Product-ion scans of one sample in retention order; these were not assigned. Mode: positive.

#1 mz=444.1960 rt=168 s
110.0646[0.19];
130.0472[0.12];
135.0847[0.13];
137.0609[1.00];
141.1465[0.17];
144.0673[0.16];
144.0798[0.18];
175.0866[0.14];
175.1172[0.16];
179.0708[0.31];
183.1185[0.14];
223.0791[0.17];
223.0940[0.42];
223.1039[0.21];
224.1023[0.13];
233.0760[0.13];
245.1092[0.15];
247.1364[0.12];
256.1455[0.16];
279.1151[0.18];
299.1165[0.23];
299.1276[0.21];
310.1296[0.18];
381.2246[0.15];
382.2529[0.18];
385.1407[0.28];
427.1386[0.20];
444.1907[0.34]

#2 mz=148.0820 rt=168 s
67.0529[0.03];
77.0409[0.13];
79.0564[0.05];
91.0544[0.06];
92.0461[0.04];
93.0587[0.05];
102.0331[0.04];
103.0585[0.05];
105.0407[0.04];
106.0632[0.05];
107.0749[0.08];
108.0818[0.04];
115.0566[0.04];
117.0600[0.12];
118.0662[0.09];
119.0709[0.04];
120.0817[1.00];
130.0680[0.04];
131.0740[0.04];
132.0794[0.19];
133.0892[0.17];
146.0917[0.11];
146.1006[0.10]

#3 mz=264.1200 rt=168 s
79.0577[0.12];
108.0845[0.09];
110.0767[0.19];
116.0621[0.12];
117.0333[0.33];
117.0584[0.14];
120.0812[0.22];
120.0889[0.17];
122.1013[0.17];
123.0688[0.12];
123.0959[0.11];
124.0768[0.14];
141.0613[0.12];
145.0282[0.24];
145.0907[0.30];
146.0834[0.11];
148.1250[0.11];
150.0860[0.12];
163.1370[0.09];
172.0968[0.11];
176.0807[0.11];
177.0348[0.11];
177.0564[0.29];
177.0983[0.11];
188.1097[0.38];
193.1662[0.19];
204.1373[0.11];
206.1227[1.00]

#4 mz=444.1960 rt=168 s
84.0807[0.19];
110.0605[0.20];
130.0535[0.15];
135.0840[1.00];
137.0595[0.53];
138.1354[0.17];
146.0613[0.19];
147.1153[0.17];
171.1480[0.16];
175.1198[0.19];
179.0807[0.15];
189.0890[0.18];
215.1389[0.22];
222.0931[0.24];
223.0880[0.34];
223.1005[0.17];
225.1100[0.19];
254.0980[0.14];
259.0981[0.14];
267.0440[0.20];
283.0972[0.13];
299.1090[0.19];
331.2130[0.18];
350.1435[0.12];
385.1526[0.18];
401.1898[0.13];
427.2607[0.29];
428.2692[0.14]

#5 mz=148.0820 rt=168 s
77.0354[0.31];
77.0434[0.15];
79.0590[0.08];
80.0530[0.14];
89.0427[0.13];
92.0497[0.09];
92.0641[0.14];
93.0459[0.06];
105.0354[0.14];
106.0660[0.22];
107.0692[0.07];
107.0762[0.11];
108.0867[0.07];
109.0772[0.11];
117.0595[0.16];
118.0701[0.11];
120.0463[0.07];
120.0797[1.00];
120.0914[0.35];
121.0773[0.09];
121.0848[0.07];
130.0336[0.09];
130.0629[0.14];
132.0817[0.74];
133.0315[0.06];
133.0777[0.07];
133.0927[0.22];
146.0959[0.15]

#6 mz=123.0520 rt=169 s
53.0392[0.15];
67.0485[0.10];
67.0564[0.69];
77.0367[0.47];
77.0425[0.10];
78.0443[0.24];
78.0516[0.23];
79.0512[0.11];
79.0596[0.52];
80.0504[0.23];
80.0603[0.10];
91.0483[0.12];
93.0585[0.10];
93.0673[0.13];
93.0774[0.21];
94.0632[0.32];
95.0457[0.26];
95.0556[0.13];
95.0872[0.11];
103.0570[0.43];
105.0732[0.13];
106.0626[0.10];
107.0423[0.35];
107.0530[1.00];
108.0591[0.48];
108.0862[0.11];
109.0282[0.16]

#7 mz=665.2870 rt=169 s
164.0774[0.36];
175.1195[0.96];
177.0540[0.60];
231.1495[0.34];
267.2227[0.31];
304.1303[0.59];
306.1712[1.00];
359.0827[0.46];
374.1833[0.34];
378.1656[0.46];
397.0464[0.31];
411.0734[0.28];
417.0641[0.31];
438.1312[0.29];
444.2333[0.34];
450.1894[0.55];
461.1403[0.34];
464.9204[0.89];
489.1113[0.33];
504.2773[0.56];
551.2526[0.30];
551.3193[0.42];
563.1255[0.30];
575.0919[0.60];
621.2004[0.31];
629.6877[0.36];
630.1553[0.34];
648.2435[0.53]

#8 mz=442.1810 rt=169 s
72.0829[0.12];
93.0779[0.11];
116.0698[0.17];
125.0984[0.12];
127.0398[0.10];
144.0826[0.12];
167.0831[0.16];
169.1353[0.17];
175.1202[0.34];
185.1606[0.12];
197.1372[0.14];
203.0209[0.10];
209.1230[0.10];
220.1087[0.25];
221.0774[0.77];
221.0874[1.00];
222.0837[0.27];
222.0927[0.13];
225.0860[0.17];
227.0687[0.13];
230.1197[0.13];
233.0750[0.13];
277.1075[0.10];
280.0757[0.14];
296.1430[0.10];
370.2256[0.10];
383.1384[0.87];
384.1322[0.10]

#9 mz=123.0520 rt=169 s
65.0361[0.11];
67.0524[0.22];
70.0676[0.12];
77.0355[0.35];
77.0407[1.00];
79.0559[0.66];
80.0493[0.12];
80.0536[0.13];
81.0683[0.17];
83.0143[0.13];
83.0603[0.13];
91.0449[0.12];
91.0538[0.69];
91.0581[0.27];
93.0710[0.13];
95.0620[0.14];
96.0519[0.12];
97.0056[0.12];
103.0563[0.32];
105.0665[0.12];
105.0784[0.17];
106.0667[0.17];
106.0778[0.22];
107.0462[0.34];
107.0528[0.56];
108.0531[0.69];
108.0635[0.53];
108.0753[0.15]

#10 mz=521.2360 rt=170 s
112.0942[0.08];
114.0562[0.08];
144.0859[0.12];
145.0357[0.18];
157.1055[0.33];
157.1143[0.27];
158.0940[0.08];
163.0798[0.09];
169.1368[0.08];
173.1444[0.09];
177.0536[0.08];
177.0629[0.13];
224.1007[0.08];
249.1256[0.08];
260.1542[0.08];
281.1012[0.40];
304.1308[0.07];
307.1828[0.12];
324.1865[0.27];
355.1185[0.15];
360.1697[0.08];
388.2329[0.10];
414.1236[0.10];
438.2107[0.15];
441.6868[0.11];
503.2520[1.00];
504.2316[0.10];
504.2561[0.47]

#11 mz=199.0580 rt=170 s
79.0534[0.05];
96.0769[0.06];
99.0211[0.05];
107.0937[0.08];
124.0837[0.18];
127.0580[0.20];
128.0496[0.17];
129.0725[0.11];
130.0268[0.06];
130.0579[0.06];
130.0641[0.06];
139.0936[0.07];
140.0418[0.06];
141.0422[0.13];
141.0520[0.47];
143.0727[0.08];
144.0403[0.05];
144.0865[0.08];
145.0734[0.05];
154.0647[1.00];
154.0776[0.26];
155.0735[0.21];
155.0809[0.27];
156.0806[0.17];
158.1018[0.17];
171.1035[0.08];
172.1130[0.16];
182.0617[0.06]

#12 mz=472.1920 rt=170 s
70.0667[0.04];
120.0839[0.03];
144.1058[0.06];
151.0436[0.03];
152.0799[0.05];
175.1061[0.05];
215.1354[0.04];
218.0995[0.04];
251.0914[1.00];
252.0939[0.10];
288.1559[0.03];
311.0562[0.04];
454.1798[0.03]

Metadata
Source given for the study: cover crops
Preparation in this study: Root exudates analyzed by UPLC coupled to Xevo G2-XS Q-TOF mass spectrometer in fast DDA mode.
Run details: material: root exudate
Project: CoverCrop RootExudates LCMS/MS DDA
Tags: cover crops
